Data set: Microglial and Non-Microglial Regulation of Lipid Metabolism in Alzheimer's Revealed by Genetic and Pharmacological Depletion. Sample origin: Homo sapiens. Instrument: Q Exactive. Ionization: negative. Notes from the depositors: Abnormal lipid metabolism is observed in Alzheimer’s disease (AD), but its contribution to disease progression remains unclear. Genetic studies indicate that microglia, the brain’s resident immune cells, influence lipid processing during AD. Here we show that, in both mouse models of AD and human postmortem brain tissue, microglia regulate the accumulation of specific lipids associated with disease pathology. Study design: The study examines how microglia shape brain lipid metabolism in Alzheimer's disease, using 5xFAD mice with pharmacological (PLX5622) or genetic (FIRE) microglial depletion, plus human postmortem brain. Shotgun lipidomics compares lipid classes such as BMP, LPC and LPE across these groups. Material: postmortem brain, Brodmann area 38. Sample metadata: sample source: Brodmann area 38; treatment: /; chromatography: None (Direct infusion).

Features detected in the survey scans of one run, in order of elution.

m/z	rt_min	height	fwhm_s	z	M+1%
875.921	2.63	7.5e4	3	-	-
607.467	2.63	7.4e4	3	-	-
844.555	2.63	7.3e4	8	-	-
821.546	2.63	6.6e4	10	-	-
776.501	2.63	6.4e4	10	-	-
551.184	2.63	6.4e4	5	-	-
794.942	2.63	6.0e4	5	-	-
840.601	2.63	5.5e4	4	-	-
892.922	2.64	9.4e4	5	-	-
562.515	2.64	9.3e4	15	-	-
676.942	2.64	8.4e4	15	2	52
812.654	2.64	7.5e4	12	-	-
809.930	2.64	7.3e4	4	-	-
893.529	2.65	4.4e4	4	-	-
687.023	2.65	3.6e4	3	-	-
629.485	2.68	5.3e4	7	-	-
757.514	2.68	5.0e4	8	-	-
643.442	2.69	7.6e4	6	-	-
820.556	2.70	8.7e4	15	-	-
766.564	2.70	8.0e4	9	-	-
577.435	2.70	7.5e4	8	-	-
580.958	2.70	7.2e4	7	-	-
759.511	2.70	7.0e4	6	-	-
916.609	2.70	6.7e4	14	-	-
690.938	2.70	6.4e4	9	-	-
681.467	2.70	6.1e4	9	-	-
872.565	2.70	5.8e4	5	-	-
582.450	2.70	1.0e5	4	-	-
597.469	2.70	8.4e4	18	-	-
759.934	2.70	8.0e4	5	-	-
724.522	2.70	7.0e4	9	-	-
846.633	2.70	6.8e4	7	-	-
762.995	2.71	1.1e5	4	1	62
675.935	2.71	1.0e5	12	-	-
593.231	2.71	9.3e4	9	-	-
752.842	2.71	6.6e4	13	-	-
761.545	2.71	5.8e4	8	-	-
769.528	2.71	5.6e4	6	-	-
673.388	2.71	5.6e4	4	-	-
899.648	2.73	5.9e4	3	-	-
580.358	2.74	9.8e4	20	-	-
820.541	2.74	8.3e4	2	-	-
828.453	2.74	7.2e4	7	-	-
783.530	2.74	5.9e4	4	-	-
854.490	2.74	5.2e4	4	-	-
749.472	2.77	9.1e4	4	-	-
700.478	2.77	8.6e4	14	-	-
942.918	2.78	9.6e4	11	-	-
827.674	2.78	7.3e4	9	-	-
916.609	2.78	7.2e4	7	-	-
678.458	2.79	1.0e5	2	-	-
958.913	2.79	8.0e4	4	-	-
574.309	2.79	7.1e4	15	-	-
565.278	2.79	7.0e4	6	-	-
864.642	2.79	5.6e4	4	-	-
767.480	2.79	4.9e4	5	-	-
565.533	2.80	1.1e5	16	-	-
759.512	2.80	6.1e4	7	-	-
583.452	2.80	5.8e4	4	-	-
889.664	2.80	5.5e4	5	-	-
797.509	2.80	4.0e4	4	-	-
736.434	2.81	8.5e4	9	-	-
861.585	2.81	8.4e4	4	-	-
878.489	2.81	7.6e4	6	-	-
753.556	2.81	7.3e4	11	-	-
899.557	2.81	6.5e4	5	-	-
864.604	2.81	6.5e4	8	-	-
698.506	2.81	6.4e4	9	-	-
741.011	2.81	6.1e4	4	-	-
988.835	2.81	5.8e4	7	-	-
624.947	2.81	5.6e4	4	-	-
709.457	2.81	4.8e4	3	-	-
608.280	2.82	7.8e4	8	-	-
994.935	2.82	6.5e4	7	-	-
843.530	2.83	7.2e4	5	-	-
759.494	2.83	6.9e4	7	-	-
617.365	2.83	6.8e4	9	-	-
647.460	2.83	6.3e4	12	-	-
873.632	2.83	5.9e4	5	-	-
780.584	2.83	8.4e4	3	-	-
825.658	2.83	7.8e4	11	-	-
821.546	2.83	7.1e4	12	-	-
850.515	2.83	6.7e4	8	-	-
802.511	2.83	6.5e4	6	-	-
592.859	2.83	5.4e4	4	-	-
976.920	2.83	4.5e4	4	-	-
750.476	2.83	4.5e4	6	-	-
829.571	2.84	1.0e5	21	-	-
760.534	2.84	8.3e4	8	-	-
874.645	2.84	6.9e4	3	-	-
825.925	2.86	8.1e4	16	-	-
809.930	2.86	7.6e4	5	-	-
590.946	2.86	4.7e4	5	-	-
854.580	2.88	7.3e4	18	-	-
700.410	2.90	1.0e5	8	-	-
788.586	2.90	9.4e4	7	-	-
890.576	2.90	9.1e4	28	-	-
788.299	2.90	9.0e4	32	-	-
760.542	2.90	8.6e4	4	-	-
585.483	2.90	8.5e4	27	-	-
788.776	2.90	8.3e4	20	-	-
864.642	2.90	7.0e4	6	-	-
776.502	2.90	6.7e4	10	-	-
752.507	2.90	6.7e4	3	-	-
550.515	2.90	5.9e4	4	-	-
551.184	2.90	5.5e4	3	-	-
848.629	2.91	8.8e4	8	-	-
755.571	2.91	7.0e4	6	-	-
794.525	2.91	6.7e4	18	-	-
843.509	2.91	5.5e4	4	-	-
760.533	2.92	9.4e4	10	-	-
603.507	2.92	8.9e4	5	-	-
849.633	2.92	8.5e4	8	-	-
906.651	2.92	8.0e4	4	-	-
781.512	2.92	7.2e4	9	-	-
810.938	2.92	6.3e4	12	-	-
878.620	2.92	6.1e4	5	-	-
581.365	2.92	5.9e4	6	-	-
606.875	2.92	5.7e4	2	-	-
624.947	2.92	5.4e4	3	-	-
968.935	2.93	9.2e4	6	-	-
930.662	2.93	5.5e4	8	-	-
768.540	2.93	5.1e4	3	-	-
681.467	2.94	8.7e4	4	-	-
799.561	2.94	5.5e4	5	-	-
843.530	2.95	7.2e4	12	-	-
565.277	2.95	7.2e4	9	-	-
593.403	2.97	1.0e5	7	-	-
759.511	2.97	7.3e4	3	-	-
588.488	2.97	6.5e4	11	-	-
908.529	2.97	6.5e4	5	-	-
878.489	2.97	6.1e4	4	-	-
700.980	2.97	5.7e4	3	-	-
696.599	2.97	1.0e5	21	-	-
887.471	2.97	1.0e5	8	-	-
771.387	2.97	9.8e4	4	-	-
558.950	2.97	7.3e4	4	-	-
597.469	2.97	7.0e4	18	-	-
747.529	2.97	6.6e4	5	-	-
819.577	2.97	6.1e4	8	-	-
688.386	2.97	5.3e4	7	-	-
866.497	2.98	1.0e5	10	-	-
762.514	2.98	1.0e5	13	-	-
580.958	2.98	9.3e4	5	-	-
814.587	2.98	8.7e4	16	1	62
747.490	2.98	7.8e4	8	-	-
856.599	2.98	7.1e4	7	-	-
868.943	2.98	6.6e4	10	-	-
581.509	2.98	6.6e4	12	-	-
622.481	2.99	1.1e5	15	-	-
880.505	2.99	9.6e4	4	-	-
659.379	2.99	9.4e4	16	-	-
657.480	2.99	8.4e4	15	-	-
600.488	2.99	8.3e4	6	-	-
721.331	2.99	8.1e4	4	-	-
698.506	2.99	8.1e4	4	-	-
700.410	2.99	7.6e4	4	-	-
643.441	2.99	7.0e4	7	-	-
783.531	2.99	7.0e4	15	-	-
647.459	2.99	6.9e4	8	-	-
827.673	2.99	6.9e4	8	-	-
874.646	2.99	6.4e4	13	-	-
820.579	2.99	6.2e4	4	-	-
854.490	2.99	6.0e4	7	-	-
908.917	2.99	5.9e4	6	-	-
820.541	2.99	5.9e4	3	-	-
757.515	2.99	5.6e4	3	-	-
864.604	3.00	7.1e4	5	-	-
759.933	3.00	6.7e4	5	-	-
821.546	3.00	6.4e4	7	-	-
782.490	3.01	9.3e4	2	-	-
875.921	3.01	7.7e4	17	-	-
844.555	3.01	7.3e4	14	-	-
812.654	3.01	7.1e4	17	-	-
925.917	3.03	7.3e4	10	-	-
769.527	3.03	6.7e4	14	-	-
577.436	3.04	9.8e4	10	-	-
685.585	3.04	9.3e4	14	-	-
888.661	3.04	8.3e4	14	-	-
608.280	3.04	6.0e4	2	-	-
975.913	3.04	5.6e4	8	-	-
665.580	3.04	5.2e4	4	-	-
701.487	3.04	7.5e4	15	-	-
988.835	3.04	6.5e4	10	-	-
681.467	3.04	6.3e4	4	-	-
603.507	3.05	5.8e4	8	-	-
788.488	3.06	7.0e4	5	-	-
660.949	3.06	6.5e4	5	-	-
759.495	3.06	6.2e4	9	-	-
624.948	3.06	6.0e4	3	-	-
678.458	3.07	9.5e4	3	-	-
625.938	3.07	9.0e4	3	-	-
858.615	3.08	8.6e4	12	-	-
584.946	3.08	6.9e4	10	-	-
909.638	3.09	8.1e4	4	-	-
579.273	3.09	7.9e4	3	-	-
994.934	3.09	7.5e4	10	-	-
660.442	3.09	6.6e4	5	-	-
826.508	3.09	5.9e4	3	-	-
723.510	3.09	5.8e4	6	-	-
607.381	3.10	8.7e4	5	-	-
750.476	3.10	8.6e4	5	-	-
723.490	3.10	7.9e4	16	-	-
575.942	3.10	5.6e4	4	-	-
759.511	3.10	5.2e4	9	-	-
916.609	3.10	4.5e4	5	-	-
890.592	3.11	7.9e4	6	-	-
885.587	3.11	7.7e4	3	-	-
752.506	3.12	1.0e5	8	-	-
788.586	3.12	7.5e4	9	-	-
582.278	3.12	6.2e4	3	-	-
810.938	3.12	6.0e4	4	-	-
855.587	3.12	5.9e4	4	-	-
909.631	3.14	9.4e4	18	-	-
780.584	3.14	6.1e4	8	-	-
876.580	3.16	7.4e4	6	-	-
643.441	3.16	4.2e4	4	-	-
820.556	3.17	8.5e4	9	-	-
849.633	3.17	7.5e4	25	-	-
551.184	3.17	5.8e4	5	-	-
675.935	3.18	8.7e4	5	-	-
958.912	3.19	9.0e4	6	-	-
719.480	3.19	7.3e4	4	-	-
660.948	3.19	7.2e4	3	-	-
583.452	3.20	7.0e4	23	-	-
577.436	3.21	9.7e4	18	-	-
606.874	3.21	7.6e4	4	-	-
700.410	3.21	7.0e4	13	-	-
878.489	3.21	6.5e4	12	-	-
682.440	3.21	6.1e4	5	-	-
618.373	3.22	9.8e4	12	-	-
938.824	3.22	9.7e4	23	-	-
870.938	3.22	8.9e4	12	-	-
897.577	3.22	7.9e4	20	-	-
874.646	3.22	7.6e4	8	-	-
812.654	3.22	6.6e4	12	-	-
603.507	3.22	6.6e4	8	-	-
681.467	3.24	7.4e4	9	-	-
794.525	3.24	6.6e4	3	-	-
846.631	3.24	4.7e4	6	-	-
647.459	3.24	8.4e4	7	-	-
799.541	3.24	7.2e4	4	-	-
841.494	3.25	1.0e5	4	-	-
804.530	3.25	1.0e5	6	-	-
957.780	3.25	1.0e5	9	-	-
831.530	3.25	9.7e4	6	-	-
858.614	3.25	8.1e4	5	-	-
593.231	3.25	7.5e4	10	-	-
580.358	3.25	7.1e4	8	-	-
908.529	3.25	6.8e4	15	-	-
759.495	3.25	6.6e4	9	-	-
741.009	3.26	1.0e5	6	-	-
919.665	3.26	1.0e5	4	-	-
825.925	3.26	1.0e5	11	-	-
753.556	3.26	8.9e4	4	-	-
746.527	3.26	8.5e4	8	-	-
782.491	3.26	8.2e4	3	-	-
766.509	3.26	8.1e4	9	-	-
724.521	3.26	8.1e4	10	-	-
821.546	3.26	8.0e4	17	-	-
825.658	3.26	7.8e4	19	-	-
582.450	3.26	7.8e4	4	-	-
685.584	3.26	7.8e4	5	-	-
657.480	3.26	7.3e4	13	-	-
607.467	3.26	7.1e4	7	-	-
820.578	3.26	6.6e4	3	-	-
673.388	3.27	9.2e4	13	-	-
810.937	3.27	9.1e4	4	-	-
676.942	3.27	8.8e4	5	-	-
858.463	3.27	8.7e4	26	-	-
788.586	3.27	8.4e4	5	-	-
988.835	3.27	7.5e4	12	-	-
864.603	3.27	7.3e4	3	-	-
580.958	3.27	6.4e4	12	-	-
769.528	3.27	6.1e4	13	-	-
574.309	3.28	9.4e4	20	-	-
890.575	3.28	8.2e4	13	-	-
745.514	3.28	6.9e4	4	-	-
759.512	3.28	6.0e4	6	-	-
797.543	3.29	9.3e4	9	-	-
625.938	3.29	8.8e4	3	-	-
905.510	3.29	8.7e4	10	-	-
843.510	3.29	8.6e4	3	-	-
565.278	3.29	8.3e4	8	-	-
723.489	3.29	7.5e4	5	-	-
906.651	3.29	5.7e4	6	-	-
823.575	3.29	5.1e4	6	-	-
826.509	3.29	4.9e4	4	-	-
844.555	3.30	7.4e4	8	-	-
916.609	3.30	6.2e4	10	-	-
876.661	3.31	7.1e4	10	-	-
550.515	3.31	6.3e4	6	-	-
994.934	3.32	5.5e4	3	-	-
608.279	3.32	4.2e4	4	-	-
780.584	3.33	7.0e4	5	-	-
760.543	3.34	6.1e4	18	1	70
551.901	3.36	8.0e4	5	-	-
582.278	3.36	4.0e4	7	-	-
617.365	3.37	7.5e4	12	-	-
624.947	3.37	5.3e4	10	-	-
580.267	3.38	5.9e4	3	-	-
741.010	3.38	5.7e4	9	-	-
719.481	3.38	5.3e4	7	-	-
819.578	3.38	5.0e4	6	-	-
551.185	3.38	5.1e4	6	-	-
721.331	3.39	4.1e4	4	-	-
595.882	3.40	5.8e4	4	-	-
694.950	3.40	4.7e4	6	-	-
858.651	3.41	7.5e4	13	-	-
759.933	3.41	7.1e4	8	-	-
994.935	3.41	6.9e4	4	-	-
809.662	3.41	6.8e4	5	-	-
826.509	3.41	6.4e4	7	-	-
908.529	3.41	6.1e4	5	-	-
794.942	3.41	5.8e4	5	-	-
820.541	3.41	5.1e4	4	-	-
723.449	3.41	4.8e4	5	-	-
678.458	3.43	9.9e4	5	-	-
580.358	3.43	7.2e4	4	-	-
855.494	3.43	6.4e4	6	-	-
878.489	3.43	5.7e4	6	-	-
732.475	3.43	5.7e4	8	-	-
973.829	3.43	5.1e4	8	-	-
825.576	3.43	4.4e4	4	-	-
603.507	3.44	7.6e4	6	-	-
846.633	3.45	5.3e4	7	-	-
736.498	3.45	3.9e4	3	-	-
593.231	3.46	4.4e4	10	-	-
783.530	3.49	5.1e4	7	-	-
752.507	3.50	7.5e4	14	-	-
618.373	3.51	8.5e4	4	-	-
976.920	3.51	6.7e4	5	-	-
858.920	3.51	6.4e4	5	-	-
934.934	3.51	6.0e4	4	-	-
769.528	3.52	5.5e4	4	-	-
678.457	3.52	9.2e4	5	-	-
752.842	3.52	7.7e4	16	-	-
600.488	3.52	7.2e4	6	-	-
747.529	3.52	4.2e4	5	-	-
858.463	3.53	8.7e4	23	-	-
782.490	3.53	6.2e4	4	-	-
878.489	3.53	5.7e4	5	-	-
745.514	3.53	5.5e4	8	-	-
873.633	3.53	4.8e4	6	-	-
665.433	3.54	8.8e4	3	-	-
876.580	3.54	8.2e4	6	-	-
651.401	3.54	4.9e4	6	-	-
994.935	3.55	8.0e4	5	-	-
596.351	3.55	5.8e4	6	-	-
673.388	3.57	8.7e4	8	-	-
747.490	3.57	8.4e4	8	-	-
958.784	3.57	5.4e4	5	-	-
632.324	3.57	5.2e4	4	-	-
701.486	3.58	1.1e5	7	-	-
880.601	3.58	1.0e5	8	-	-
958.912	3.58	1.0e5	6	-	-
724.522	3.58	9.3e4	8	-	-
855.494	3.58	9.3e4	15	-	-
908.916	3.58	8.9e4	8	-	-
690.938	3.58	8.5e4	7	-	-
759.494	3.58	8.2e4	7	-	-
753.556	3.58	8.1e4	3	-	-
858.651	3.58	7.8e4	15	-	-
812.654	3.58	7.8e4	10	-	-
657.480	3.58	7.1e4	9	-	-
973.829	3.58	7.0e4	7	-	-
756.375	3.58	6.6e4	4	-	-
788.775	3.58	6.4e4	17	-	-
585.483	3.58	6.3e4	3	-	-
794.525	3.58	5.9e4	5	-	-
799.561	3.58	5.6e4	7	-	-
821.546	3.58	8.6e4	4	-	-
788.586	3.58	8.5e4	16	-	-
827.673	3.58	8.0e4	8	-	-
846.632	3.58	5.9e4	6	-	-
850.515	3.58	5.7e4	7	-	-
876.662	3.58	5.4e4	3	-	-
750.475	3.58	5.2e4	10	-	-
678.458	3.59	1.0e5	4	-	-
597.469	3.59	9.4e4	5	-	-
880.505	3.59	9.2e4	10	-	-
617.365	3.59	7.6e4	3	-	-
820.541	3.59	7.5e4	12	-	-
551.901	3.60	7.4e4	7	-	-
698.506	3.60	6.3e4	5	-	-
593.231	3.62	6.4e4	5	-	-
769.527	3.62	5.9e4	8	-	-
819.576	3.65	9.8e4	5	-	-
968.935	3.65	9.7e4	13	-	-
700.479	3.65	9.5e4	4	-	-
938.824	3.65	9.2e4	15	-	-
888.661	3.65	9.2e4	8	-	-
606.875	3.65	9.1e4	6	-	-
885.586	3.65	8.9e4	12	-	-
604.358	3.65	8.7e4	5	-	-
752.506	3.65	8.6e4	5	-	-
585.483	3.65	8.3e4	4	-	-
905.510	3.65	8.2e4	4	-	-
872.565	3.65	7.9e4	4	-	-
580.958	3.65	7.7e4	16	-	-
